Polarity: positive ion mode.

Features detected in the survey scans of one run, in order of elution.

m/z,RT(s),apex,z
207.027,900,9.1e0,-
622.617,901,3.3e1,1
646.616,901,2.9e1,-
498.494,901,2.5e1,-
624.651,901,2.4e1,-
644.619,901,2.1e1,-
535.506,901,1.7e1,-
580.207,901,1.6e1,-
380.324,901,1.1e1,-
520.494,901,2.8e1,-
672.643,901,2.0e1,-
247.885,901,1.0e1,-
102.131,901,8.7e0,-
223.987,902,3.8e1,-
634.628,902,3.1e1,-
482.476,902,2.3e1,-
551.542,902,2.1e1,-
468.450,902,1.9e1,-
338.345,902,1.5e1,-
582.593,902,2.8e1,-
506.266,902,2.5e1,-
617.580,902,1.6e1,-
581.581,902,1.6e1,-
187.983,902,1.5e1,-
578.573,903,3.5e1,-
636.641,903,3.3e1,-
536.513,903,3.2e1,-
549.508,903,3.0e1,-
156.991,903,2.5e1,-
103.955,903,1.2e1,-
245.882,903,5.2e1,-
590.572,903,2.8e1,-
632.621,903,2.7e1,-
546.487,903,2.5e1,-
558.501,903,1.9e1,-
182.192,903,1.8e1,-
113.964,903,1.6e1,-
645.614,903,1.5e1,-
573.513,903,1.4e1,-
452.429,903,1.2e1,-
548.519,904,3.5e1,-
270.098,904,3.0e1,-
537.517,904,2.6e1,-
586.525,904,2.3e1,-
484.485,904,2.3e1,-
480.458,904,1.9e1,-
573.525,904,1.3e1,-
136.017,904,1.0e1,-
592.568,904,3.7e1,-
618.594,904,3.1e1,-
554.566,904,2.8e1,-
449.268,904,2.7e1,-
574.534,904,2.6e1,-
532.490,904,2.1e1,-
676.660,904,2.1e1,-
103.960,904,1.6e1,-
586.550,904,1.5e1,-
101.964,904,1.0e1,-
715.646,904,9.1e0,-
467.279,905,3.4e1,-
100.958,905,2.7e1,-
605.573,905,2.3e1,-
567.563,905,2.1e1,-
183.971,905,1.4e1,-
493.457,905,1.3e1,-
508.493,905,3.4e1,-
507.477,905,1.4e1,-
508.484,906,3.8e1,-
639.133,906,2.2e1,-
641.127,906,2.1e1,-
635.628,906,2.0e1,-
603.584,906,1.8e1,-
182.188,906,1.8e1,-
109.521,906,9.9e0,-
165.994,906,4.7e1,-
138.980,906,3.5e1,-
568.585,906,3.2e1,-
638.646,906,2.9e1,-
508.271,906,2.7e1,-
650.664,906,2.5e1,-
621.610,906,2.1e1,-
525.528,906,1.8e1,-
438.382,906,1.0e1,-
564.552,907,3.4e1,-
114.016,907,2.8e1,-
178.992,907,1.1e1,-
145.958,907,5.8e1,-
144.983,907,4.9e1,-
223.995,907,3.8e1,-
558.510,907,2.5e1,-
518.478,907,2.0e1,-
470.473,907,1.6e1,-
111.279,907,1.5e1,-
478.450,907,1.3e1,-
611.615,907,1.2e1,-
182.964,908,6.1e1,-
564.545,908,4.1e1,-
618.585,908,3.0e1,-
551.539,908,2.6e1,-
672.635,908,2.3e1,-
